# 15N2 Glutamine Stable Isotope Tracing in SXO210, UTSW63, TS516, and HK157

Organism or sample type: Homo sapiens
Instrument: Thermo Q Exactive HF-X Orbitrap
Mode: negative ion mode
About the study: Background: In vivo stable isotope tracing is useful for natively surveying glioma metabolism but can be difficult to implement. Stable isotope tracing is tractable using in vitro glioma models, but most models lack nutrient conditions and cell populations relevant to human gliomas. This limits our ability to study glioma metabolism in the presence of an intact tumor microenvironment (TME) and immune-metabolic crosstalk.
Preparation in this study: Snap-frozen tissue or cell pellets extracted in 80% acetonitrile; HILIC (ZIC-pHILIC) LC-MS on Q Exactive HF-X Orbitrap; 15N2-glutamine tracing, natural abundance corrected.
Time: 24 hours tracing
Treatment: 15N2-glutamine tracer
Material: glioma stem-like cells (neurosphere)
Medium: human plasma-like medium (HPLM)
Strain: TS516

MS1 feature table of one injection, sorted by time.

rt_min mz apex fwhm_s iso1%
7.42 154.966 4.6e4 54 -
7.42 159.041 4.4e4 8 -
7.44 323.079 1.2e5 7 -
7.44 234.047 1.2e5 11 -
7.44 237.091 1.1e5 13 -
7.44 225.977 9.8e4 6 -
7.44 210.003 9.5e4 13 -
7.44 329.030 4.3e4 23 -
7.46 131.046 5.4e5 7 -
7.46 310.114 1.2e5 8 -
7.46 294.069 9.6e4 11 -
7.46 417.002 8.0e4 8 -
7.46 96.960 7.5e4 8 -
7.46 134.047 7.0e4 6 -
7.46 379.028 6.6e4 10 -
7.46 214.044 6.5e4 9 -
7.46 205.052 5.7e4 43 -
7.46 95.980 5.5e4 38 -
7.46 241.055 5.4e4 7 -
7.46 155.037 4.4e4 20 -
7.48 283.029 7.8e5 10 6
7.48 215.039 4.0e5 10 -
7.48 166.980 1.8e5 6 -
7.48 360.011 1.7e5 9 -
7.48 241.092 1.2e5 7 -
7.48 161.045 1.1e5 42 -
7.48 250.021 9.6e4 9 -
7.48 257.036 9.4e4 10 -
7.48 305.095 8.8e4 10 -
7.48 145.062 8.8e4 8 -
7.48 168.036 7.9e4 7 -
7.48 321.069 7.8e4 9 -
7.48 147.996 7.1e4 9 -
7.48 343.051 6.6e4 10 -
7.48 365.116 5.7e4 7 -
7.48 256.095 5.5e4 7 -
7.48 127.999 4.4e4 25 -
7.49 154.062 8.1e5 3 -
7.49 316.116 7.3e5 9 12
7.49 203.994 5.9e5 9 -
7.49 152.044 5.7e5 11 -
7.49 212.065 4.1e5 11 -
7.49 341.072 3.4e5 8 -
7.49 167.060 3.0e5 5 -
7.49 387.165 2.8e5 7 -
7.49 145.999 2.1e5 10 -
7.49 357.046 2.0e5 8 -
7.49 310.125 1.9e5 9 -
7.49 166.039 1.8e5 8 -
7.49 282.033 1.8e5 9 -
7.49 292.072 1.8e5 8 -
7.49 205.991 1.8e5 9 -
7.49 228.039 1.7e5 8 -
7.49 143.035 1.2e5 32 -
7.49 231.013 8.0e4 6 -
7.49 494.123 8.0e4 7 -
7.49 96.020 7.8e4 7 -
7.49 359.043 7.1e4 8 -
7.49 297.108 6.3e4 5 -
7.49 284.110 6.3e4 6 -
7.49 191.067 5.9e4 7 -
7.49 137.986 5.8e4 11 -
7.49 241.217 5.5e4 11 -
7.49 169.098 5.2e4 20 -
7.49 261.064 4.3e4 9 -
7.49 138.031 4.3e4 21 -
7.51 299.087 7.0e5 8 9
7.51 361.007 6.7e5 10 11
7.51 436.165 2.6e5 6 -
7.51 452.139 2.1e5 6 -
7.51 178.072 1.7e5 8 -
7.51 76.970 1.4e5 27 -
7.51 336.046 1.3e5 6 -
7.51 415.004 1.1e5 8 -
7.51 170.010 9.0e4 9 -
7.51 441.984 7.4e4 5 -
7.51 341.150 6.6e4 6 -
7.51 385.114 6.1e4 17 -
7.51 373.019 6.0e4 7 -
7.51 526.071 5.9e4 5 -
7.51 347.103 5.9e4 7 -
7.51 303.001 5.8e4 5 -
7.51 174.007 5.5e4 13 -
7.51 149.045 5.5e4 36 -
7.51 131.059 5.4e4 6 -
7.51 570.053 4.4e4 6 -
7.51 512.094 4.1e4 6 -
7.53 112.051 6.2e5 8 -
7.53 168.018 5.5e5 8 -
7.53 320.072 3.6e5 6 -
7.53 308.116 3.4e5 8 -
7.53 224.979 2.9e5 8 -
7.53 166.013 2.6e5 7 -
7.53 245.979 1.2e5 11 -
7.53 343.069 9.0e4 9 -
7.53 399.030 7.7e4 8 -
7.53 140.986 6.8e4 13 -
7.53 152.996 5.7e4 7 -
7.53 568.056 5.7e4 7 -
7.53 261.953 5.6e4 10 -
7.53 95.014 4.9e4 30 -
7.55 366.109 4.5e5 11 -
7.55 88.025 3.7e5 7 -
7.55 88.056 2.8e5 10 -
7.55 211.001 2.5e5 6 -
7.55 271.102 2.1e5 6 -
7.55 124.015 2.0e5 8 -
7.55 251.998 1.9e5 8 -
7.55 239.077 1.9e5 27 -
7.55 230.016 1.0e5 9 -
7.55 357.031 9.9e4 6 -
7.55 307.119 8.9e4 8 -
7.55 226.976 8.3e4 7 -
7.55 247.976 7.2e4 10 -
7.55 294.991 5.1e4 9 -
7.55 222.024 5.1e4 5 -
7.55 387.003 4.5e4 7 -
7.55 212.075 4.5e4 13 -
7.55 315.041 3.9e4 7 -
7.55 368.993 3.9e4 10 -
7.57 306.100 1.5e5 7 -
7.57 307.113 1.1e5 6 -
7.57 189.003 9.2e4 10 -
7.57 137.035 7.9e4 24 -
7.57 203.028 7.1e4 5 -
7.57 167.032 7.0e4 8 -
7.57 132.923 6.3e4 38 -
7.57 319.912 5.2e4 10 -
7.57 255.016 4.3e4 9 -
7.59 74.025 3.5e5 8 -
7.59 180.087 2.5e5 11 -
7.59 72.009 2.2e5 7 -
7.59 93.046 2.0e5 7 -
7.59 239.040 1.5e5 5 -
7.59 200.054 1.3e5 5 -
7.59 170.043 1.3e5 7 -
7.59 110.072 1.2e5 7 -
7.59 176.044 1.1e5 6 -
7.59 334.125 1.1e5 7 -
7.59 178.006 9.7e4 5 -
7.59 300.002 9.7e4 7 -
7.59 208.065 6.0e4 37 -
7.59 186.017 5.9e4 7 -
7.61 176.009 3.2e5 6 -
7.61 214.018 1.0e5 5 -
7.61 205.027 5.7e4 47 -
7.61 96.977 5.6e4 9 -
7.61 112.016 4.9e4 8 -
7.61 119.059 4.4e4 20 -
7.63 252.038 3.9e5 6 -
7.63 88.038 1.6e5 9 -
7.63 115.015 1.0e5 36 -
7.63 88.045 6.8e4 10 -
7.65 254.035 2.8e5 7 -
7.65 157.013 9.0e4 7 -
7.65 187.953 5.5e4 7 -
7.67 270.966 2.9e5 5 -
7.67 284.975 2.1e5 5 -
7.67 268.969 1.9e5 6 -
7.67 88.042 1.8e5 10 -
7.67 268.801 1.6e5 5 -
7.67 272.964 1.4e5 5 -
7.67 321.841 1.3e5 5 -
7.67 358.907 1.2e5 3 -
7.67 210.842 1.1e5 6 -
7.67 270.798 9.6e4 17 -
7.67 266.804 7.2e4 6 -
7.67 172.830 6.2e4 5 -
7.67 337.815 5.0e4 5 -
7.69 231.010 5.0e5 10 -
7.69 80.965 4.2e5 7 -
7.69 80.917 3.7e5 6 -
7.69 417.066 3.5e5 5 -
7.69 301.025 2.9e5 5 -
7.69 228.013 2.7e5 10 -
7.69 419.063 2.4e5 5 -
7.69 284.775 2.2e5 8 -
7.69 152.883 2.2e5 10 -
7.69 78.919 2.2e5 6 -
7.69 300.748 2.1e5 6 -
7.69 322.041 2.0e5 11 -
7.69 150.886 1.9e5 13 -
7.69 415.069 1.9e5 7 -
7.69 303.022 1.8e5 5 -
7.69 286.772 1.7e5 6 -
7.69 227.079 1.6e5 11 -
7.69 320.044 1.5e5 6 -
7.69 110.976 1.5e5 7 -
7.69 225.081 1.5e5 11 -
7.69 282.777 1.2e5 7 -
7.69 324.039 1.1e5 10 -
7.69 298.751 1.1e5 6 -
7.69 171.031 1.0e5 13 -
7.69 226.816 9.1e4 13 -
7.69 154.880 9.0e4 8 -
7.69 302.746 8.4e4 16 -
7.69 230.010 8.2e4 13 -
7.69 245.911 6.0e4 8 -
7.69 203.927 5.9e4 5 -
7.69 288.769 5.9e4 5 -
7.69 217.088 5.8e4 13 -
7.69 318.720 4.9e4 5 -
7.69 342.733 4.7e4 5 -
7.71 156.043 7.7e5 8 -
7.71 290.088 4.4e5 6 -
7.71 181.015 2.9e5 12 -
7.71 226.023 1.9e5 11 -
7.71 158.040 1.7e5 7 -
7.71 326.065 1.7e5 5 -
7.71 165.040 1.6e5 10 -
7.71 166.860 1.3e5 11 -
7.71 150.889 1.3e5 16 -
7.71 227.081 1.1e5 13 -
7.71 225.083 9.9e4 9 -
7.71 127.015 9.9e4 11 -
7.71 240.793 7.9e4 7 -
7.71 225.026 7.3e4 6 -
7.71 242.790 6.9e4 10 -
7.71 267.027 4.2e4 14 -
7.72 96.922 7.4e5 6 -
7.72 130.889 4.6e5 6 -
7.72 128.892 4.5e5 6 -
7.72 319.006 4.4e5 9 -
7.72 276.931 4.3e5 9 -
7.72 108.012 2.9e5 5 -
7.72 330.060 2.9e5 7 -
7.72 96.015 2.7e5 9 -
7.72 199.954 2.7e5 7 -
7.72 94.990 2.6e5 7 -
7.72 260.917 2.3e5 7 -
7.72 335.902 2.3e5 5 -
7.72 343.994 2.3e5 8 -
7.72 272.089 2.2e5 7 -
7.72 142.973 1.7e5 5 -
7.72 137.940 1.5e5 9 -
7.72 163.840 1.5e5 7 -
7.72 146.866 1.5e5 8 -
7.72 275.935 1.3e5 6 -
7.72 196.064 1.3e5 11 -
7.72 215.067 1.1e5 7 -
7.72 165.837 1.1e5 8 -
7.72 412.072 1.0e5 6 -
7.72 94.908 1.0e5 10 -
7.72 212.927 9.5e4 6 -
7.72 270.909 8.3e4 5 -
7.72 78.959 7.8e4 8 -
7.72 248.054 7.2e4 10 -
7.72 329.831 6.7e4 8 -
7.72 434.893 6.5e4 6 -
7.72 132.030 5.2e4 10 -
7.74 336.898 7.8e5 8 20
7.74 346.891 5.8e5 7 16
7.74 329.922 4.1e5 9 -
7.74 133.988 4.0e5 9 -
7.74 311.912 3.9e5 7 -
7.74 380.905 3.8e5 7 22
7.74 259.920 3.8e5 9 -
7.74 406.902 3.0e5 8 -
7.74 302.927 3.0e5 9 -
7.74 234.931 2.6e5 6 -
7.74 361.007 2.6e5 7 -
7.74 112.896 2.5e5 10 -
7.74 132.886 2.0e5 6 -
7.74 396.865 1.9e5 8 -
7.74 379.908 1.8e5 8 -
7.74 315.041 1.5e5 9 -
7.74 278.938 1.4e5 5 -
7.74 356.915 1.4e5 6 -
7.74 168.948 1.3e5 37 -
7.74 261.072 1.0e5 9 -
7.74 233.934 1.0e5 5 -
7.74 169.029 9.4e4 25 -
7.74 94.942 9.3e4 9 -
7.74 242.961 9.2e4 5 -
7.74 368.993 8.9e4 8 -
7.74 168.985 8.6e4 51 -
7.74 277.931 8.4e4 7 -
7.74 112.897 8.1e4 9 -
7.74 384.831 6.5e4 66 -
7.74 159.066 6.4e4 15 -
7.76 94.018 8.3e5 9 -
7.76 232.924 6.4e5 7 -
7.76 197.958 6.3e5 7 -
7.76 257.924 6.1e5 9 -
7.76 291.083 5.9e5 7 -
7.76 286.912 5.6e5 8 -
7.76 88.004 5.6e5 21 -
7.76 254.938 5.0e5 7 -
7.76 209.934 5.0e5 7 -
7.76 283.030 4.9e5 8 -
7.76 251.945 3.0e5 7 -
7.76 226.016 2.6e5 10 -
7.76 288.909 2.5e5 5 -
7.76 306.076 2.3e5 8 -
7.76 211.931 2.3e5 9 -
7.76 74.940 2.0e5 8 -
7.76 246.057 1.9e5 10 -
7.76 321.966 1.7e5 6 -
7.76 321.003 1.6e5 10 -
7.76 173.968 1.4e5 7 -
7.76 282.033 1.4e5 8 -
7.76 132.946 1.4e5 8 -
7.76 318.010 1.3e5 13 -
7.76 174.052 1.2e5 7 -
7.76 224.024 1.2e5 6 -
7.76 299.965 1.1e5 14 -
7.76 143.010 1.0e5 8 -
7.76 301.931 9.8e4 8 -
7.76 126.031 9.8e4 26 -
7.76 217.048 9.3e4 11 -
7.76 288.877 9.0e4 5 -
7.76 129.032 8.0e4 7 -
7.76 316.902 7.9e4 5 -
7.76 385.109 6.3e4 21 -
7.76 331.828 5.7e4 7 -
7.76 136.891 5.7e4 13 -
7.78 183.963 7.8e5 7 -
7.78 197.940 7.4e5 6 -
7.78 286.978 6.0e5 6 -
7.78 249.022 5.7e5 6 -
7.78 174.964 5.0e5 8 -
7.78 231.018 4.8e5 9 -
7.78 145.057 4.0e5 10 -
7.78 183.035 3.9e5 9 -
7.78 125.006 3.0e5 7 -
7.78 112.999 2.8e5 36 -
7.78 199.937 2.7e5 7 -
7.78 321.049 2.7e5 9 -
7.78 176.961 2.4e5 8 -
7.78 115.999 2.3e5 5 -
7.78 285.989 1.9e5 21 -
7.78 170.833 1.9e5 14 -
7.78 239.924 1.7e5 6 -
7.78 173.056 1.7e5 6 -
7.78 241.921 1.5e5 7 -
7.78 351.976 1.4e5 7 -
7.78 125.004 1.4e5 6 -
7.78 81.953 1.3e5 5 -
7.78 217.023 1.2e5 5 -
7.78 131.035 1.2e5 31 -
7.78 134.047 1.2e5 14 -
7.78 327.181 1.1e5 7 -
7.78 205.026 1.1e5 3 -
7.78 334.912 1.1e5 14 -
7.78 297.883 1.1e5 10 -
7.78 245.114 1.0e5 7 -
7.78 172.830 1.0e5 5 -
7.78 128.037 9.4e4 9 -
7.78 111.947 9.2e4 6 -
7.78 309.170 8.0e4 15 -
7.78 168.043 7.6e4 5 -
7.78 348.038 7.2e4 32 -
7.78 216.970 7.2e4 14 -
7.78 300.890 6.9e4 10 -
7.78 77.636 5.9e4 15 -
7.78 146.046 5.7e4 11 -
7.80 132.954 5.7e5 5 -
7.80 318.051 4.7e5 6 -
7.80 173.082 4.6e5 6 -
7.80 378.097 3.7e5 5 17
7.80 405.092 3.5e5 6 -
7.80 102.019 2.6e5 14 -
7.80 134.894 2.6e5 11 -
7.80 145.057 2.5e5 6 -
7.80 159.984 2.2e5 6 -
7.80 219.032 1.8e5 6 -
7.80 315.854 1.6e5 7 -
7.80 299.880 1.3e5 6 -
7.80 328.962 1.3e5 5 -
7.80 373.813 1.2e5 7 -
7.80 389.787 1.2e5 6 -
7.80 313.857 1.2e5 10 -
7.80 129.038 1.1e5 6 -
7.80 371.816 9.9e4 6 -
7.80 145.050 9.9e4 10 -
7.80 176.056 9.4e4 20 -
7.80 387.789 8.1e4 7 -
7.80 89.026 7.2e4 15 -
7.80 77.591 5.1e4 7 -
7.82 323.037 3.7e5 8 -
7.82 292.058 2.0e5 3 -
7.82 367.105 1.8e5 8 -
7.82 224.855 1.6e5 9 -
7.82 145.067 1.3e5 5 -
7.82 293.176 1.2e5 11 -
7.82 576.030 9.7e4 8 -
7.82 357.838 9.1e4 9 -
7.82 698.078 8.3e4 6 -
7.82 358.907 6.0e4 5 -
7.84 145.093 7.2e5 9 5
7.84 146.059 4.1e5 11 -
7.84 124.009 3.6e5 9 -
7.84 145.066 2.6e5 7 -
7.84 125.035 2.0e5 9 -
7.84 145.072 1.6e5 8 -
7.84 143.071 1.5e5 67 -
7.84 284.975 1.3e5 5 -
7.84 318.937 6.2e4 6 -
7.84 300.949 6.0e4 5 -
7.84 197.010 4.9e4 14 -
